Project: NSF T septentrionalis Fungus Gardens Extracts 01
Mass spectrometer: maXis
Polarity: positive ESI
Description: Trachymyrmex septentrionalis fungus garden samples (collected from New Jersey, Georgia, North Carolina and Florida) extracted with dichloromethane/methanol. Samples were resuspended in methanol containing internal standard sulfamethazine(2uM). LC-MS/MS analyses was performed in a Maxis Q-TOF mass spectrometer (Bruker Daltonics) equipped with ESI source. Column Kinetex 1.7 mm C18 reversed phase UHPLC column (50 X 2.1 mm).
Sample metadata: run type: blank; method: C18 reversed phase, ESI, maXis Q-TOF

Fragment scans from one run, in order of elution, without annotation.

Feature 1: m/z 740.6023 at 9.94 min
mz;Rel. Int. %
221.050;12
239.054;100
373.291;9
576.517;13
597.487;8
599.500;14
600.516;16
601.513;18
603.532;13
720.526;12

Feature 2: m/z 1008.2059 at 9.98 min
mz;Rel. Int. %
355.065;35
357.065;23
358.059;22
359.041;23
360.030;20
361.034;18
416.037;19
418.034;22
491.046;21
1008.202;100

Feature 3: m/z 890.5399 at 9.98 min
mz;Rel. Int. %
273.135;5
315.239;4
573.482;5
575.502;7
577.518;4
705.510;6
706.487;6
722.626;100
723.629;58
724.630;20

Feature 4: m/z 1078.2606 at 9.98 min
mz;Rel. Int. %
223.065;41
225.045;56
299.062;78
355.068;83
371.101;100
415.043;46
429.082;92
489.063;52
563.080;45
639.082;37

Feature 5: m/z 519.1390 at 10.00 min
mz;Rel. Int. %
225.041;12
239.094;13
281.053;27
283.034;12
299.062;100
300.063;28
301.055;8
326.966;17
344.975;27
359.029;11

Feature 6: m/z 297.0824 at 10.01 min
mz;Rel. Int. %
225.045;13
227.027;9
265.019;22
266.017;8
266.999;35
267.998;9
281.051;29
282.057;7
283.031;100
284.033;18

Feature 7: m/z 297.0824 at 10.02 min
mz;Rel. Int. %
225.042;30
265.018;45
266.017;22
266.999;43
267.998;18
281.051;64
282.051;26
283.030;100
284.030;25
285.029;18

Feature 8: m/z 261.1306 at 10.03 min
mz;Rel. Int. %
184.099;7
191.113;11
191.156;10
221.121;7
224.126;5
245.156;16
258.892;9
261.133;100

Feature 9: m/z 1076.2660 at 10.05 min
mz;Rel. Int. %
299.063;53
355.070;100
356.070;50
359.033;51
371.102;40
429.092;79
430.095;35
489.055;37
563.072;38
564.068;44

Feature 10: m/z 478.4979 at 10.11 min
mz;Rel. Int. %
169.095;13
225.036;9
264.139;9
282.277;8
338.103;9
382.898;9
396.418;100
397.424;41
476.328;6
478.494;51

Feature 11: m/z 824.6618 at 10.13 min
mz;Rel. Int. %
322.206;17
368.206;52
401.997;17
452.349;15
453.358;14
475.166;16
480.332;100
481.329;18
498.342;39
615.587;14

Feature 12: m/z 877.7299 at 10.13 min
mz;Rel. Int. %
247.241;38
253.225;39
277.219;44
305.978;100
575.505;80
576.499;53
577.518;38
578.524;37
597.487;34
600.818;31

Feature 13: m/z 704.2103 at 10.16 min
mz;Rel. Int. %
223.065;36
225.042;27
264.268;19
282.277;30
285.012;49
299.060;46
355.071;100
356.067;25
357.077;24
359.030;45

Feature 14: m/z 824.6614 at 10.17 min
mz;Rel. Int. %
210.075;18
236.025;16
350.194;31
368.205;52
452.340;25
480.329;100
481.335;31
482.325;18
498.347;35
610.464;28

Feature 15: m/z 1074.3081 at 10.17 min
mz;Rel. Int. %
299.059;33
355.071;100
356.072;38
359.028;28
371.101;36
415.040;21
429.091;58
430.097;16
445.124;16
489.057;23

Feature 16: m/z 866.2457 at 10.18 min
mz;Rel. Int. %
223.064;23
237.078;47
281.052;13
299.062;47
355.072;100
356.068;51
357.067;14
359.028;29
429.088;32
431.087;14

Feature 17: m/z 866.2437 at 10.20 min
mz;Rel. Int. %
237.077;29
299.061;55
341.016;17
355.070;100
356.070;25
357.072;31
359.026;24
371.101;18
429.098;25
430.091;26

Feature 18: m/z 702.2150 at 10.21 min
mz;Rel. Int. %
264.268;27
282.277;49
285.010;21
299.060;58
300.292;21
355.069;100
356.075;23
359.030;29
665.630;19
682.638;27

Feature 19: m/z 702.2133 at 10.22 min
mz;Rel. Int. %
282.280;61
283.281;34
285.006;25
299.058;28
300.286;45
341.022;29
355.069;100
356.073;29
357.075;26
359.029;32

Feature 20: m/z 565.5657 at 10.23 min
mz;Rel. Int. %
235.200;10
248.239;10
281.287;9
282.277;100
298.264;9
309.328;18
310.312;58
311.317;23
531.407;11
563.375;18

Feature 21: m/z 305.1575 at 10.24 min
mz;Rel. Int. %
194.122;12
194.868;10
202.128;10
213.056;9
215.889;11
230.862;4
303.147;24
303.236;16
305.155;100

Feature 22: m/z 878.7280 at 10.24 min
mz;Rel. Int. %
207.170;12
227.024;15
268.187;12
284.006;30
305.979;27
575.497;24
597.479;20
599.495;21
600.501;30
878.734;100

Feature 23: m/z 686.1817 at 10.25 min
mz;Rel. Int. %
223.064;55
225.043;37
281.050;31
285.010;27
299.061;100
355.071;99
356.071;35
357.070;20
359.032;20
429.089;19

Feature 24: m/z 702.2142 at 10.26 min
mz;Rel. Int. %
223.064;28
239.093;53
282.275;61
283.283;36
299.068;43
341.016;28
355.069;100
418.992;48
475.003;37
682.642;36

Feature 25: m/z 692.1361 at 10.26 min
mz;Rel. Int. %
223.062;14
225.040;10
225.060;13
299.060;18
300.065;15
356.071;11
357.066;21
358.072;11
575.503;23
692.137;100

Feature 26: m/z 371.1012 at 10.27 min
mz;Rel. Int. %
266.998;62
268.982;28
269.986;20
285.013;100
288.005;17
299.055;28
300.060;24
303.017;32
316.078;13
355.073;21

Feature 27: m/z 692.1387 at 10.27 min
mz;Rel. Int. %
223.065;14
301.062;33
302.059;13
355.067;17
357.066;21
358.072;30
575.504;63
577.508;17
689.497;17
692.139;100

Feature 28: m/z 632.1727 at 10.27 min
mz;Rel. Int. %
223.059;36
269.994;24
287.011;45
299.064;28
301.059;49
356.075;25
357.067;71
358.066;38
361.028;31
632.176;100

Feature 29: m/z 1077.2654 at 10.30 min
mz;Rel. Int. %
299.062;44
355.073;91
356.077;28
359.031;46
371.099;55
415.040;100
416.036;31
429.088;39
489.057;55
563.072;50

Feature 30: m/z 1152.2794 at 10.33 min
mz;Rel. Int. %
223.066;38
299.059;39
355.071;100
371.109;48
415.040;40
429.087;78
431.081;36
475.023;37
489.053;49
637.091;40

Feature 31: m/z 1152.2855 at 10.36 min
mz;Rel. Int. %
355.070;100
356.069;34
357.067;39
371.101;91
372.103;32
415.036;64
429.088;44
489.053;60
505.089;33
637.089;33

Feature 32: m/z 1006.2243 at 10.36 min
mz;Rel. Int. %
223.064;66
299.065;38
301.060;48
355.073;63
356.074;65
357.069;55
358.065;38
429.088;38
431.091;56
1006.224;100

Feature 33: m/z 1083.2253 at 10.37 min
mz;Rel. Int. %
355.072;16
356.067;14
357.057;17
359.034;15
416.040;15
417.035;24
491.052;26
566.072;14
1081.221;100
1083.221;81

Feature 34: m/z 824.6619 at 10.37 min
mz;Rel. Int. %
340.202;15
350.192;14
368.212;28
453.347;13
480.330;100
498.345;47
582.473;15
610.460;46
611.478;12
822.061;12

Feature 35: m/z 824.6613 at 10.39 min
mz;Rel. Int. %
210.079;22
238.070;20
350.199;41
368.203;21
452.346;21
480.335;100
481.336;34
482.342;23
498.342;29
610.487;21

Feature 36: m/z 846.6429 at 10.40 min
mz;Rel. Int. %
285.010;25
297.089;18
299.061;34
355.070;100
359.029;38
429.088;30
808.000;54
843.161;21
844.153;22
846.640;50

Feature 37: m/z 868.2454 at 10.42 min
mz;Rel. Int. %
223.064;19
237.077;38
299.059;28
355.072;100
356.072;47
357.063;25
359.028;24
429.090;29
430.086;28
575.500;17

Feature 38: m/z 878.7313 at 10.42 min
mz;Rel. Int. %
283.995;27
300.067;25
305.981;53
355.071;49
356.074;34
467.088;26
541.124;38
575.502;56
713.547;26
878.730;100

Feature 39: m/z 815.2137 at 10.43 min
mz;Rel. Int. %
225.042;18
239.094;34
281.051;17
285.011;19
299.062;52
355.070;100
356.069;37
357.067;17
359.028;22
415.035;14

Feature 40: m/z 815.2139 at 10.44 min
mz;Rel. Int. %
225.043;22
239.095;32
281.049;17
285.009;28
299.062;71
355.069;100
356.070;28
357.068;16
359.029;26
415.037;19

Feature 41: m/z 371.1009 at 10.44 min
mz;Rel. Int. %
254.132;16
266.994;21
268.004;23
268.978;80
281.054;25
285.014;92
286.009;76
299.061;100
300.057;39
304.023;28

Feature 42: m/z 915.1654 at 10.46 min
mz;Rel. Int. %
358.079;11
601.524;17
603.550;13
855.206;100
856.209;82
857.205;98
858.209;38
859.202;19
867.007;8
911.720;9

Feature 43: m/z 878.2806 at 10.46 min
mz;Rel. Int. %
192.071;54
223.069;53
299.061;54
305.979;71
337.140;56
355.068;67
541.133;100
542.123;54
575.494;55
621.501;72

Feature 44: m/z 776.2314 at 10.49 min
mz;Rel. Int. %
223.064;22
281.055;26
285.016;36
355.068;100
356.072;40
359.024;34
373.091;22
429.088;52
575.493;23
774.630;22

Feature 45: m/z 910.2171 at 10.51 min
mz;Rel. Int. %
297.081;29
299.065;40
355.072;100
359.029;72
400.983;41
415.040;69
416.047;32
475.007;83
477.012;28
563.080;42

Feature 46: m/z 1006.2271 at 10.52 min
mz;Rel. Int. %
223.063;57
299.060;38
355.072;100
356.071;45
357.070;60
429.094;35
430.087;32
431.091;50
432.097;32
1006.223;95

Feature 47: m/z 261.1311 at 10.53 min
mz;Rel. Int. %
184.101;10
192.872;9
193.872;9
216.769;4
235.903;12
261.131;100

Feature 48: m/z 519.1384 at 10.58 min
mz;Rel. Int. %
225.042;11
239.096;13
281.051;41
283.032;13
299.062;100
300.061;19
301.061;13
326.964;11
344.977;30
359.028;17

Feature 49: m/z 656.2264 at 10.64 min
mz;Rel. Int. %
223.067;6
237.079;100
238.081;21
239.076;10
299.059;4
311.098;5

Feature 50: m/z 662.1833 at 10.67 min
mz;Rel. Int. %
224.064;8
237.080;100
238.080;77
239.078;97
240.078;34
241.076;6
299.050;6
313.100;8
551.338;5
662.193;9

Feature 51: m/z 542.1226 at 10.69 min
mz;Rel. Int. %
281.057;18
282.057;16
284.056;24
301.057;35
303.059;21
304.097;16
347.979;21
403.000;17
418.029;21
542.125;100

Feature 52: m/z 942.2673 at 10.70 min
mz;Rel. Int. %
223.058;14
237.081;100
238.078;22
299.064;26
355.069;42
357.070;21
430.087;13
877.733;15
878.720;17
940.622;12

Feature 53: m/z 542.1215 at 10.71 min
mz;Rel. Int. %
212.007;11
283.049;11
299.065;13
300.066;14
301.061;39
328.961;12
329.969;12
330.973;11
346.975;15
542.122;100

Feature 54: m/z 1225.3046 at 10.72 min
mz;Rel. Int. %
299.062;76
355.073;68
356.071;65
357.065;50
371.102;100
373.082;64
429.094;95
445.124;66
489.050;61
563.062;50

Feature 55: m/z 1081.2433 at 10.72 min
mz;Rel. Int. %
299.064;26
301.058;26
355.070;60
356.072;49
357.069;75
372.101;28
373.098;39
430.092;42
1079.239;68
1081.245;100

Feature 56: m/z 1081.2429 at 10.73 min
mz;Rel. Int. %
299.059;62
300.067;28
355.068;76
356.072;44
357.067;67
359.066;43
372.104;28
431.086;34
1079.235;100
1081.244;93

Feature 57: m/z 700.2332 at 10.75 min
mz;Rel. Int. %
223.063;16
225.045;14
285.010;24
299.061;50
341.021;21
355.070;100
356.072;36
357.069;15
359.032;38
360.025;17

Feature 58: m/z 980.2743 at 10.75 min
mz;Rel. Int. %
239.093;43
281.053;32
299.063;100
355.074;40
359.027;30
360.033;23
371.103;27
429.095;64
431.084;27
490.057;28

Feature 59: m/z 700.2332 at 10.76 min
mz;Rel. Int. %
223.063;18
225.044;18
285.009;25
299.061;50
341.018;16
355.070;100
356.070;30
357.068;14
359.028;31
360.029;15

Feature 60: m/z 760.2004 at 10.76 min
mz;Rel. Int. %
184.074;31
223.064;26
225.044;23
281.051;15
285.011;13
299.061;60
355.070;100
356.069;23
357.068;22
359.027;17

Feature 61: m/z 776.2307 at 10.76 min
mz;Rel. Int. %
221.083;28
225.041;39
239.094;46
299.061;41
355.068;100
356.068;42
359.024;37
371.097;28
429.092;32
475.006;43

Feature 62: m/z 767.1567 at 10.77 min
mz;Rel. Int. %
223.061;17
225.049;11
300.061;10
301.063;11
355.074;11
356.070;9
357.066;16
358.068;11
765.156;100
767.155;77

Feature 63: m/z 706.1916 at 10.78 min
mz;Rel. Int. %
285.008;40
299.065;45
300.062;48
301.062;52
355.070;52
356.068;50
357.069;100
358.069;51
361.028;30
706.195;57

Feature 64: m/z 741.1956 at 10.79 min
mz;Rel. Int. %
225.043;25
239.094;35
281.050;38
299.063;100
300.064;31
341.020;24
355.070;19
359.030;53
360.027;24
415.038;34

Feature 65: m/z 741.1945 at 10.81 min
mz;Rel. Int. %
281.047;14
285.011;11
299.061;100
300.069;15
301.065;10
341.014;11
344.977;18
359.026;36
360.028;15
415.037;18

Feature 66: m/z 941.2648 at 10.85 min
mz;Rel. Int. %
223.060;40
237.076;30
299.065;90
355.073;100
356.075;57
429.087;39
430.089;28
431.088;21
877.713;22
877.743;21

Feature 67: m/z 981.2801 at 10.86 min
mz;Rel. Int. %
207.035;37
299.066;65
301.059;34
355.075;100
356.060;40
357.067;42
359.027;37
415.033;89
429.090;43
430.086;34

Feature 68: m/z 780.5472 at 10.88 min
mz;Rel. Int. %
184.072;100
267.990;19
431.095;18
575.515;31
597.475;20
598.494;20
699.602;18
721.468;24
721.490;31
722.475;18

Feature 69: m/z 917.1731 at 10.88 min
mz;Rel. Int. %
475.009;16
599.497;14
599.523;14
601.525;16
604.532;15
635.459;14
879.737;25
914.735;13
915.173;74
917.176;100

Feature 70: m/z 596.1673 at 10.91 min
mz;Rel. Int. %
239.096;28
268.001;19
281.054;18
285.011;32
286.009;14
299.063;66
355.072;100
356.069;38
357.069;17
418.996;36

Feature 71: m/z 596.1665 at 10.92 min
mz;Rel. Int. %
221.086;33
239.091;51
267.001;30
285.010;66
299.064;45
355.073;100
356.073;36
357.064;29
373.078;27
418.993;26

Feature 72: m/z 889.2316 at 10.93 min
mz;Rel. Int. %
239.094;80
281.052;23
299.064;34
300.057;21
341.014;41
355.072;100
359.026;69
360.031;23
429.088;48
431.094;21

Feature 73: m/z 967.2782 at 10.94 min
mz;Rel. Int. %
239.098;19
299.060;23
341.020;28
355.069;100
356.071;58
359.032;44
371.103;21
373.088;22
429.090;55
430.090;19

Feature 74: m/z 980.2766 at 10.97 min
mz;Rel. Int. %
225.045;25
240.095;32
281.054;32
299.062;88
355.067;100
359.029;62
415.038;53
416.039;27
429.087;30
503.101;33

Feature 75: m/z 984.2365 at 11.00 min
mz;Rel. Int. %
239.096;28
299.060;83
355.071;100
356.070;47
357.067;33
359.031;54
429.088;44
431.091;26
474.997;37
563.070;29

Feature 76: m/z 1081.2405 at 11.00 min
mz;Rel. Int. %
297.086;25
299.067;25
355.073;43
356.070;47
357.067;50
429.087;46
431.088;27
432.087;35
1079.245;100
1081.242;100

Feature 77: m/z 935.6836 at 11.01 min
mz;Rel. Int. %
357.080;8
433.111;7
604.532;7
877.727;100
878.726;42
879.726;6
932.239;25
932.668;7
933.208;16
933.248;14

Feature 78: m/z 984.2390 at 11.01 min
mz;Rel. Int. %
225.047;44
239.093;50
281.054;48
299.062;100
355.069;97
359.032;47
415.046;41
416.036;57
417.035;42
429.089;86

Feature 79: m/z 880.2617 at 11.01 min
mz;Rel. Int. %
237.079;62
238.082;36
239.083;26
253.075;46
299.062;46
355.070;63
356.071;26
359.035;22
877.714;100
878.735;47

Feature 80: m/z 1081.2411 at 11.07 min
mz;Rel. Int. %
299.063;19
355.070;64
356.069;41
357.073;48
358.063;24
429.089;22
430.084;19
431.085;27
1079.242;96
1081.243;100

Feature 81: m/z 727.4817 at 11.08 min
mz;Rel. Int. %
299.284;4
329.225;4
359.043;3
436.288;7
499.521;5
580.357;7
581.377;6
626.401;3
707.514;11
727.488;100

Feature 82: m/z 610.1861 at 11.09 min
mz;Rel. Int. %
221.092;13
239.096;51
267.001;25
285.011;31
299.064;48
303.019;12
355.069;100
356.073;46
357.067;20
418.995;31

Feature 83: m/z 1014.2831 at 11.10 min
mz;Rel. Int. %
237.077;100
238.079;27
299.062;43
300.056;46
355.067;97
356.073;41
359.029;58
371.100;62
372.097;37
429.088;46

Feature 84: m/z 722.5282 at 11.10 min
mz;Rel. Int. %
186.129;11
453.221;25
579.359;58
580.352;23
621.473;11
663.026;11
703.488;24
705.499;100
706.499;61
707.506;18

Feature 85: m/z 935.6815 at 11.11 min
mz;Rel. Int. %
575.432;7
575.501;6
593.408;7
705.553;7
874.236;6
877.727;100
878.727;40
879.753;14
933.217;11
933.733;9

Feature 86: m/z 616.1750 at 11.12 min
mz;Rel. Int. %
239.094;36
240.095;33
241.091;32
286.009;32
287.007;42
301.059;43
355.069;32
356.072;46
357.068;100
358.067;70

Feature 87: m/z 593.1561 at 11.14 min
mz;Rel. Int. %
239.095;60
285.011;100
286.007;36
299.062;66
304.017;21
355.072;62
400.986;46
401.988;24
416.041;19
418.994;18

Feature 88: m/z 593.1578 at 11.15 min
mz;Rel. Int. %
239.099;32
267.000;51
268.985;34
281.053;41
285.009;100
299.063;51
303.017;41
355.061;47
356.068;66
418.992;56

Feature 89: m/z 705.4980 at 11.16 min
mz;Rel. Int. %
225.039;16
327.080;39
453.218;46
487.319;17
562.501;11
579.349;61
579.619;14
580.362;55
647.472;12
705.494;100

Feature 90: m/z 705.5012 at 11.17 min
mz;Rel. Int. %
233.171;13
257.213;16
355.073;24
356.069;14
377.320;36
395.330;16
419.251;13
453.219;100
579.352;77
580.363;18

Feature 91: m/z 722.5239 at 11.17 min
mz;Rel. Int. %
266.201;14
295.744;9
328.080;9
453.217;29
551.352;13
579.360;88
580.360;25
705.496;100
706.502;51
720.465;10

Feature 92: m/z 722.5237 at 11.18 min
mz;Rel. Int. %
453.214;21
454.216;9
579.365;43
580.362;25
581.361;7
703.495;5
705.501;100
706.495;30
707.517;14
719.469;8

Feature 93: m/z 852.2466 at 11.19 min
mz;Rel. Int. %
239.095;36
300.060;28
355.071;100
356.070;54
359.022;30
360.026;45
430.089;35
705.509;39
706.503;41
807.992;56

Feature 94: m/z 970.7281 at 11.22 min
mz;Rel. Int. %
237.076;12
344.154;14
409.169;18
420.189;10
520.119;12
578.506;11
856.600;12
903.728;21
968.695;19
970.727;100

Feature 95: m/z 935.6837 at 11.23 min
mz;Rel. Int. %
219.111;8
575.394;7
622.484;8
681.421;8
877.730;100
878.731;48
879.716;8
897.362;8
932.107;7
932.195;9

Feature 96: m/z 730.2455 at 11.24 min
mz;Rel. Int. %
223.063;4
237.079;100
238.081;17
239.077;12
311.099;6
727.485;11
728.483;8

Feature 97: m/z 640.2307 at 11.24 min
mz;Rel. Int. %
223.067;3
224.064;5
237.080;100
238.080;10
239.078;16
299.060;5
311.096;5

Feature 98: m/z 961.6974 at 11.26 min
mz;Rel. Int. %
263.233;8
599.520;7
638.063;8
899.705;16
900.708;9
901.741;18
903.750;100
904.748;44
905.741;23
959.664;8

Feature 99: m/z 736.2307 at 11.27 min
mz;Rel. Int. %
223.062;3
237.079;100
238.081;57
239.077;57
240.079;25
241.069;4
311.100;5
313.096;7

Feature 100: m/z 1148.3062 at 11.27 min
mz;Rel. Int. %
299.061;41
300.062;25
355.068;100
356.074;58
359.029;51
371.102;89
372.096;49
429.086;46
430.098;49
504.110;32

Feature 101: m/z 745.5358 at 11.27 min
mz;Rel. Int. %
283.255;7
299.047;7
325.311;7
474.338;6
551.324;9
573.481;10
579.018;6
603.550;8
744.025;7
745.533;100

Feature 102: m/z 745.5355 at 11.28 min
mz;Rel. Int. %
185.131;12
196.008;16
297.286;19
408.780;12
535.231;10
679.605;11
742.715;12
743.684;13
744.007;11
745.538;100

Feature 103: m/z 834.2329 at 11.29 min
mz;Rel. Int. %
239.096;16
281.049;38
299.065;28
300.062;20
355.070;100
356.070;19
359.031;23
371.105;25
415.045;20
429.087;44

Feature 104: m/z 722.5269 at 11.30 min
mz;Rel. Int. %
453.223;24
495.259;6
579.361;45
580.364;11
625.510;4
705.500;100
706.502;43
707.509;11
708.509;3
720.542;4

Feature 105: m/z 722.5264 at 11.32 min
mz;Rel. Int. %
495.269;22
551.327;29
552.339;15
579.361;52
580.364;34
607.397;32
608.390;34
685.427;35
705.496;100
706.506;35

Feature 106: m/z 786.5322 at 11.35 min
mz;Rel. Int. %
184.072;100
185.079;22
237.082;14
495.271;39
551.332;63
559.526;17
607.393;46
663.458;26
727.482;35
728.486;17

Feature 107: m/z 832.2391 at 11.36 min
mz;Rel. Int. %
239.094;30
281.051;19
285.011;13
299.062;40
355.070;100
356.070;35
357.065;15
359.028;26
415.035;22
429.087;14

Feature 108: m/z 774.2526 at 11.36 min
mz;Rel. Int. %
223.063;15
285.009;19
299.061;40
341.017;15
355.070;100
356.069;27
357.068;18
359.029;52
360.029;15
429.090;14

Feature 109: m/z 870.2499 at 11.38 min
mz;Rel. Int. %
237.080;57
238.079;30
239.077;41
299.061;43
355.069;79
356.071;71
357.069;100
358.068;45
359.026;33
361.026;34

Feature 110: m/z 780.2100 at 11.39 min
mz;Rel. Int. %
300.062;38
355.070;67
356.072;55
357.067;99
358.069;47
372.102;55
373.101;44
429.086;53
431.094;37
780.206;100

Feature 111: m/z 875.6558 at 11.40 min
mz;Rel. Int. %
239.081;7
268.974;7
355.068;9
372.098;7
575.508;7
871.231;19
872.217;55
873.219;35
873.648;16
875.656;100

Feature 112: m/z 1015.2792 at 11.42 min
mz;Rel. Int. %
223.061;64
225.047;33
227.025;33
237.075;38
281.056;31
299.061;68
300.063;36
355.068;100
429.089;41
430.084;62

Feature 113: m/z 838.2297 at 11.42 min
mz;Rel. Int. %
239.091;26
283.049;23
299.065;33
300.065;38
301.057;46
355.068;61
356.073;100
357.068;75
359.065;23
431.080;25

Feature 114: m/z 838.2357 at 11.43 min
mz;Rel. Int. %
239.096;49
283.052;30
299.063;54
300.060;38
301.063;34
355.069;100
356.071;70
357.067;88
358.069;62
359.030;39

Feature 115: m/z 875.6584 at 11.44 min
mz;Rel. Int. %
299.051;5
323.149;11
334.114;7
597.484;7
718.429;5
805.555;5
872.225;13
873.630;8
873.657;9
875.658;100

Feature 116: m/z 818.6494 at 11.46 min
mz;Rel. Int. %
229.140;8
323.293;8
419.269;8
550.411;10
705.509;9
706.533;13
707.518;24
790.646;9
815.087;11
818.649;100

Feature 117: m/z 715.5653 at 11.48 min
mz;Rel. Int. %
237.076;16
317.201;28
320.231;15
433.309;100
435.326;50
436.332;24
625.613;17
697.541;16
713.578;45
715.574;44

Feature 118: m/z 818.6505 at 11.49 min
mz;Rel. Int. %
324.161;5
469.331;5
549.389;6
550.427;4
551.417;6
662.538;11
706.515;15
707.532;9
708.541;4
818.652;100
